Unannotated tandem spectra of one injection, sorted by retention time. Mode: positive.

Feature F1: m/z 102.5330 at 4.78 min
56.9655 [100]
70.0131 [9]
79.0184 [35]
88.0236 [19]

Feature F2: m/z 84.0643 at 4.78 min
56.0502 [100]
67.0552 [4]

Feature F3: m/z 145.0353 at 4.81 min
60.9872 [5]
78.9975 [7]
97.0079 [11]
104.0089 [4]
121.9663 [4]
122.0193 [100]
145.0351 [14]

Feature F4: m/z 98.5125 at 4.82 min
56.9655 [100]

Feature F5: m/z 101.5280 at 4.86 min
56.9655 [100]
70.0131 [16]
79.0183 [51]
88.0235 [17]

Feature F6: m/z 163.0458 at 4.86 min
80.9454 [8]
84.9602 [4]
105.0337 [6]
116.9662 [12]
122.0191 [7]
138.0339 [7]
139.9819 [22]
140.0297 [100]
163.0458 [47]

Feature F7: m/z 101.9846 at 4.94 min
56.9655 [100]
69.9678 [4]
70.0131 [13]
79.0184 [49]
88.0235 [24]

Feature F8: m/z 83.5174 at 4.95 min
52.5507 [46]
56.0503 [100]
63.0300 [58]
77.1429 [45]

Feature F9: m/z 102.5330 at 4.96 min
56.9655 [100]
70.0131 [14]
79.0184 [44]
88.0235 [24]

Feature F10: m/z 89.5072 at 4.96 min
61.0290 [37]
72.0448 [10]
72.0813 [100]

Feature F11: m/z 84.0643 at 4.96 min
56.0502 [100]

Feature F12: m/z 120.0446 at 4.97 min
59.0736 [7]
65.0395 [6]
69.0742 [6]
102.0916 [100]
120.0444 [11]

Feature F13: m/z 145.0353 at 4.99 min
60.9872 [5]
78.9976 [7]
97.0079 [12]
104.0087 [4]
121.9661 [5]
122.0193 [100]
145.0351 [14]

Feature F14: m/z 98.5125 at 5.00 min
56.9655 [100]

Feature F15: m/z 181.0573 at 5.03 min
56.9655 [100]
70.0424 [6]
70.0465 [16]
70.9425 [5]
84.9601 [20]
93.0702 [4]
97.9917 [17]
98.9756 [20]
107.0856 [5]
111.9684 [30]
116.0020 [6]
116.9861 [17]
129.9791 [6]
134.9964 [22]
135.0065 [5]
141.0805 [4]
149.0236 [4]
163.1124 [4]

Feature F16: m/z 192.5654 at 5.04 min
56.9655 [29]
97.9917 [3]
102.9938 [3]
103.0069 [5]
107.0073 [8]
111.9993 [11]
116.0125 [3]
121.0046 [70]
130.0099 [100]
133.0143 [5]
139.0151 [13]
142.0195 [6]
144.0197 [27]
149.0234 [14]
153.0256 [26]
158.0402 [5]
167.0413 [7]
179.0011 [3]

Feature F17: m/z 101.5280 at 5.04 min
56.9655 [100]
70.0131 [16]
79.0183 [52]
88.0235 [18]

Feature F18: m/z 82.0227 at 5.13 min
56.9655 [100]
58.5053 [4]
67.2734 [3]
67.5104 [21]
70.6388 [15]
70.6423 [4]
75.5319 [4]
76.5157 [5]
79.0186 [5]

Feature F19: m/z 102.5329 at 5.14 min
56.9655 [100]
70.0131 [11]
79.0184 [43]
88.0236 [16]

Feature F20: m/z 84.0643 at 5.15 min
56.0501 [100]

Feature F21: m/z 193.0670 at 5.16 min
56.9655 [32]
93.9885 [3]
103.0068 [4]
107.0073 [8]
111.9992 [9]
116.0124 [3]
121.0046 [54]
130.0099 [100]
133.0141 [8]
139.0150 [17]
142.0195 [11]
144.0195 [20]
149.0232 [13]
153.0256 [27]
158.0417 [4]
167.0411 [6]

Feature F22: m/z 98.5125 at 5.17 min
56.9655 [100]

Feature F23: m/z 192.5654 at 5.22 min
56.9655 [30]
97.9917 [4]
103.0070 [4]
105.0701 [3]
107.0075 [7]
111.9993 [8]
121.0047 [55]
128.0190 [4]
130.0099 [100]
133.0645 [4]
139.0152 [18]
142.0193 [6]
144.0196 [19]
149.0233 [12]
153.0256 [26]
158.0398 [5]
167.0414 [8]

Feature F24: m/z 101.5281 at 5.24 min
56.9655 [100]
70.0131 [17]
79.0183 [50]
88.0235 [17]

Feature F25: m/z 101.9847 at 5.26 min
56.9655 [100]
70.0131 [14]
79.0184 [54]
88.0235 [25]

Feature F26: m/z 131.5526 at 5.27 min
60.9872 [3]
69.0704 [3]
78.9976 [5]
80.9931 [5]
86.0968 [40]
97.0079 [13]
99.0036 [55]
104.0085 [5]
122.0193 [100]

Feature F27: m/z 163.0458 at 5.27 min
80.9455 [7]
105.0338 [5]
116.9666 [10]
122.0191 [7]
138.0342 [7]
139.9820 [17]
140.0297 [100]
163.0457 [61]

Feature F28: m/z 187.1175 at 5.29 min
55.9351 [6]
56.9655 [13]
84.9601 [100]
88.0220 [6]
90.9481 [3]
102.9704 [15]
120.9810 [5]
125.9862 [18]
143.9968 [25]
153.0946 [5]
154.9570 [4]
155.0959 [7]
162.1000 [5]
163.9401 [4]
163.9626 [10]
164.1013 [42]
167.0126 [5]
173.1066 [33]

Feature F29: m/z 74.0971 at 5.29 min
56.0502 [26]
57.0341 [8]
57.0705 [2]
74.0970 [100]

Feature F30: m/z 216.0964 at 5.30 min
56.9654 [24]
57.0706 [100]
92.9499 [6]
157.0264 [7]
165.0490 [5]
193.0177 [8]

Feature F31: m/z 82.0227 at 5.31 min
55.0550 [4]
56.9655 [100]
71.0455 [17]
79.0181 [7]

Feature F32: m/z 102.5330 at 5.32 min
56.9655 [100]
70.0132 [9]
79.0184 [39]
88.0235 [15]

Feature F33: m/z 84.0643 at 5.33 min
56.0502 [100]

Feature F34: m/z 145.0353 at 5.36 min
60.9871 [4]
78.9975 [8]
97.0079 [11]
104.0089 [4]
121.9662 [7]
122.0193 [100]
145.0351 [15]

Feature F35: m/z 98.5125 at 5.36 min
56.9655 [100]

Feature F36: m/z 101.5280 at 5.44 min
56.9655 [100]
70.0131 [15]
79.0183 [49]
88.0235 [17]

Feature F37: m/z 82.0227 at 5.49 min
50.0024 [5]
56.1042 [5]
56.9655 [100]
58.5053 [5]
67.5104 [13]
69.4997 [6]
70.8298 [13]
71.3500 [5]
74.3273 [5]
74.3318 [5]

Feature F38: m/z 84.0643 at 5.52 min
56.0502 [100]
70.9469 [16]

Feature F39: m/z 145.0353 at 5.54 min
60.9872 [4]
62.9297 [3]
78.9976 [7]
97.0079 [12]
104.0088 [4]
121.9661 [9]
122.0193 [100]
145.0351 [18]

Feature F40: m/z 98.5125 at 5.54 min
56.9655 [100]

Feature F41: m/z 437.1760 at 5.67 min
283.0973 [13]
359.1289 [4]
360.1362 [28]
437.1754 [100]

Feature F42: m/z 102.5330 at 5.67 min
56.9655 [100]
70.0130 [10]
79.0184 [39]
88.0236 [23]

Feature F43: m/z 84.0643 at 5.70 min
56.0502 [100]
67.0548 [5]
70.9630 [3]

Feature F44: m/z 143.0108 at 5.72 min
60.9872 [4]
62.9297 [4]
78.9975 [7]
97.0079 [12]
104.0088 [4]
121.9663 [8]
122.0193 [100]

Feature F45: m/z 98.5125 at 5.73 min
56.9655 [100]

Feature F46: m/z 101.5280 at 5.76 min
56.9655 [100]
59.0610 [3]
70.0131 [15]
79.0183 [48]
88.0235 [17]

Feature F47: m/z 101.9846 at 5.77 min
56.9655 [100]
70.0131 [13]
79.0183 [46]
88.0235 [24]

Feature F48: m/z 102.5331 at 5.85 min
56.9655 [100]
70.0130 [10]
79.0184 [32]
88.0235 [14]

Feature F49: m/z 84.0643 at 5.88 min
56.0502 [100]
64.9803 [6]
73.0687 [5]

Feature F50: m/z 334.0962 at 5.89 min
53.0393 [5]
56.9655 [16]
95.0495 [11]
105.0337 [100]
149.0596 [47]
179.0010 [9]
197.0117 [33]
215.0234 [8]
220.0284 [3]
267.0536 [4]
334.0943 [59]

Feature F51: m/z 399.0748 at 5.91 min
56.9655 [24]
70.9784 [3]
84.9601 [10]
95.0493 [3]
105.0337 [66]
149.0595 [58]
160.9907 [3]
179.0014 [16]
197.0119 [79]
215.0225 [25]
220.0275 [13]
267.0533 [15]
371.0799 [21]
399.0742 [100]

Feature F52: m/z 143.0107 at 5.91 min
60.9871 [4]
62.9296 [5]
78.9975 [6]
97.0079 [14]
104.0087 [4]
121.9662 [11]
122.0193 [100]

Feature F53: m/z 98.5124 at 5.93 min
56.9655 [100]

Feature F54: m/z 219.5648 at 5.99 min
56.9655 [44]
57.0709 [5]
69.0705 [5]
75.0267 [6]
84.9603 [5]
93.0368 [4]
95.0494 [5]
105.0338 [100]
106.0374 [5]
143.9955 [4]
163.0275 [5]
172.9527 [12]
187.0274 [31]
191.0855 [20]
196.0337 [4]
197.0123 [24]
203.1431 [4]
215.0213 [6]

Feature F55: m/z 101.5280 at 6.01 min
56.9655 [100]
59.0610 [4]
70.0131 [14]
79.0183 [48]
88.0235 [16]

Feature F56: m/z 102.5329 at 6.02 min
56.9655 [100]
70.0131 [14]
79.0183 [44]
88.0234 [18]

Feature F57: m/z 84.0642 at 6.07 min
56.0502 [100]
68.9609 [5]

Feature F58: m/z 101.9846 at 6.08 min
56.9655 [100]
70.0131 [13]
79.0184 [54]
88.0235 [21]

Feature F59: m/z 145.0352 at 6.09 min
60.9871 [3]
62.9297 [5]
78.9975 [6]
97.0079 [13]
104.0087 [4]
121.9661 [14]
122.0193 [100]
145.0351 [22]

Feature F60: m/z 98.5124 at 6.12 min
56.9655 [100]
57.0455 [3]

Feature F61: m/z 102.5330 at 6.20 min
56.9655 [100]
70.0131 [11]
79.0184 [36]
88.0236 [16]

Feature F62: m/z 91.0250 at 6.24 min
56.9656 [16]
64.9762 [10]
67.3683 [11]
69.6055 [30]
69.6096 [100]
71.6804 [9]
75.3952 [9]

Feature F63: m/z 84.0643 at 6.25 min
56.0502 [100]
69.0576 [4]
82.0876 [4]

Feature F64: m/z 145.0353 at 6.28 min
60.9872 [4]
62.9297 [8]
78.9975 [7]
97.0079 [13]
104.0087 [4]
121.9663 [17]
122.0194 [100]
145.0352 [22]

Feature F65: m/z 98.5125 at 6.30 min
56.9655 [100]

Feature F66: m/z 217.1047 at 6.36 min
56.9654 [20]
57.0706 [4]
162.0329 [45]
164.0959 [8]
171.0384 [100]
173.1012 [3]
180.0440 [10]
183.0482 [6]
185.0490 [33]
194.0544 [25]
217.1046 [83]

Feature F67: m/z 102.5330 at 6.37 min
56.9655 [100]
70.0132 [6]
79.0184 [44]
88.0236 [23]

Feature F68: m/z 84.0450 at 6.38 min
56.0502 [22]
66.0936 [1]
84.0449 [100]

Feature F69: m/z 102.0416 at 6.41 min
56.9655 [100]
70.0131 [13]
79.0184 [48]
88.0236 [23]

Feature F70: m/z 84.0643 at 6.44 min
56.0502 [100]

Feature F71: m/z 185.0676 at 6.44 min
56.9655 [12]
84.9602 [100]
91.0547 [76]
92.0580 [3]
102.9705 [13]
114.9564 [4]
116.0019 [3]
116.9720 [5]
120.9809 [3]
123.0277 [3]
125.9862 [10]
134.0126 [4]
143.9968 [15]
153.0456 [8]
162.0074 [11]
162.0514 [15]
171.0566 [7]
185.0665 [3]

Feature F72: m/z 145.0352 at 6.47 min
60.9870 [4]
62.9297 [12]
78.9975 [6]
97.0079 [12]
103.9558 [4]
121.9663 [24]
122.0193 [100]
140.0295 [3]
145.0351 [24]

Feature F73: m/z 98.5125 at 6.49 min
56.9655 [100]
57.0454 [5]

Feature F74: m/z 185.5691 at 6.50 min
56.9655 [14]
84.9601 [56]
91.0546 [100]
92.0579 [7]
98.9868 [3]
102.9706 [7]
115.0543 [3]
116.9974 [4]
125.9862 [5]
132.0334 [3]
143.9966 [7]
153.0460 [10]
162.0072 [4]
162.0513 [17]
163.0023 [5]
171.0567 [9]
174.0609 [4]

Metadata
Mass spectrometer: Q Exactive Plus
Setting: city: Oklahoma City
Material: backyard soil
State: OK
Method: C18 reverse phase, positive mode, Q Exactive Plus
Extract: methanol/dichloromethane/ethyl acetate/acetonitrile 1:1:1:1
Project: Universtiy of Oklahoma USA soils 2019
Tags: soil, citizen science
